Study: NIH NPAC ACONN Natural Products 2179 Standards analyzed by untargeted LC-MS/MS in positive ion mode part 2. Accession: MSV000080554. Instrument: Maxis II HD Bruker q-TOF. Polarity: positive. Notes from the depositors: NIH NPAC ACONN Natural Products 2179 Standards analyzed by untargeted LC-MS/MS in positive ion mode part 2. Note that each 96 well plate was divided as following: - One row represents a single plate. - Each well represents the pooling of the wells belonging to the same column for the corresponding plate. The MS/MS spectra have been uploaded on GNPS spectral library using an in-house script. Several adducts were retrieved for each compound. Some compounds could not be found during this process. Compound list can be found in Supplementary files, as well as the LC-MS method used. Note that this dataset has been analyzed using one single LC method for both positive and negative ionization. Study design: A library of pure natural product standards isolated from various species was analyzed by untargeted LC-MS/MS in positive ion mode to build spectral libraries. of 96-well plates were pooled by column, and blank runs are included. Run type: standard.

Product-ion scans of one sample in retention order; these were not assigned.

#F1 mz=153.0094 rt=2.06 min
78.9956 58
79.0208 8
88.9527 5
88.9903 11
90.9803 7
95.0115 6
96.9556 6
97.0071 100
101.0145 10
104.9577 5
104.9697 5
104.9949 9
108.9589 7
108.9920 17
110.0192 12
122.0001 8
122.9703 7
123.0070 17
134.0397 5
139.0002 5
140.9623 6
140.9812 7
141.0150 28
141.9852 8

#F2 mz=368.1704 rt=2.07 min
70.0605 14
85.0290 13
87.0429 14
91.0553 10
92.0591 8
100.0765 7
103.0505 11
110.0597 16
111.0453 8
123.0461 32
124.0491 6
128.0728 20
130.1582 7
136.0484 6
136.0607 7
136.9739 8
138.0558 81
139.0395 31
146.0744 6
154.9429 9
156.0618 9
158.9728 8
170.9544 10
171.9981 6
173.0603 7
174.0755 12
186.9700 8
188.0896 50
237.0125 6
248.1139 27
250.1130 7
291.0228 7
291.0903 19
294.1345 28
309.0440 7
368.1714 100

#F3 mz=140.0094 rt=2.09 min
78.9993 46
80.9901 22
86.9606 12
88.9936 12
97.0070 100
98.0668 7
99.0041 62
101.9917 8
106.9626 4
107.9388 4
109.9772 6
110.0086 15
110.9973 5
120.0228 4
124.9648 22
125.9734 16
131.9964 6
140.0094 6

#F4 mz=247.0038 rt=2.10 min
90.9029 24
91.9049 4
108.9154 7
113.0206 6
125.0011 13
125.9718 12
140.9975 17
143.0116 26
143.9825 28
153.8950 27
153.9745 4
159.0070 100
168.9188 23
168.9916 38
171.9055 46
173.9008 8
186.9285 66
187.0019 66
189.9147 13
204.9444 5

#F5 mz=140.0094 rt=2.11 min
76.9638 5
78.9972 27
79.0220 6
80.0158 7
80.9908 31
88.9917 5
90.9888 9
92.9761 8
97.0079 100
99.0032 30
103.9985 10
104.9603 5
108.9733 12
109.9421 5
113.9864 6
117.0007 5
118.9911 6
122.0161 7
122.9688 16
124.9663 16
124.9992 6
125.9764 8
131.9955 7
136.9774 6
137.9527 11

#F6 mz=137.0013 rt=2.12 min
77.9864 25
79.0019 4
86.0034 44
86.9923 93
89.9758 6
95.0095 100
95.9990 96
97.0020 5
99.0033 4
104.0149 41
108.0129 12
109.9869 14
116.0065 26
116.9937 4
125.0100 7

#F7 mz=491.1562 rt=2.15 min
79.0208 93
85.0264 10
91.0538 100
92.0589 8
95.0879 6
97.0263 6
99.0441 8
105.0325 18
106.0386 5
107.0500 13
115.0389 34
117.0692 8
119.0462 5
127.0394 17
128.0562 5
131.0486 12
133.0510 9
141.0667 5
145.0639 7
159.0806 5
161.0586 8
163.0195 9
163.0712 6
173.0611 16
195.0157 4
197.1212 6
213.0044 4
215.0723 55
216.0731 16
233.0812 44
234.0881 11
244.0578 5
251.0926 88
252.0968 12
257.0813 7
359.1137 5

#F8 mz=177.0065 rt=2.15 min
76.9988 4
77.9862 5
86.0027 23
86.9922 17
87.9980 10
91.0537 4
95.0091 100
96.0055 22
97.0029 10
104.0140 46
105.0120 18
107.0022 5
108.9956 11
116.0062 21
117.0035 12
118.0003 9
125.0103 12
126.0071 7
146.0076 9

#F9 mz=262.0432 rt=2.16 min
76.9979 50
79.0216 67
81.0182 14
95.0080 79
104.0163 19
116.0054 100
116.9994 39
118.9920 18
119.0861 19
125.0103 32
144.0011 16
146.0055 71
152.9883 21
153.9960 16
158.0382 14
158.9526 21
158.9946 40
168.9582 19
169.9850 14
170.9973 38
171.9989 33
174.9799 27
184.9878 15
186.9881 15
192.9712 16
195.0362 25
199.0226 14
205.0180 21
212.0483 20
212.9967 33
222.9918 15
223.0219 16
225.0448 17
230.9994 17
238.0530 13
245.0452 15

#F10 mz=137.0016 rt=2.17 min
76.9988 5
77.9876 19
86.0008 28
86.9922 71
88.0034 6
95.0097 100
95.9976 62
97.0071 10
102.9536 12
104.0137 43
105.0161 6
107.9886 5
116.0077 19
125.0088 6

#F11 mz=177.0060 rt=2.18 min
76.9962 4
77.9856 6
86.0036 33
86.9946 13
87.9960 6
91.0553 5
95.0093 100
96.0050 30
97.0038 15
104.0140 58
105.0122 11
106.0095 6
108.9966 9
116.0053 13
117.0034 20
118.0000 10
125.0105 7
126.0101 5
146.0063 5
147.0054 9

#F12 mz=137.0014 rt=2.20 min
69.9827 4
76.9989 4
77.9714 5
77.9880 26
79.0175 5
86.0029 21
86.9920 100
87.9273 6
87.9948 7
94.9725 5
95.0097 74
95.9975 76
96.9997 4
99.0021 8
101.0799 5
104.0122 28
105.0060 5
116.0074 6
116.9943 4
125.0113 10
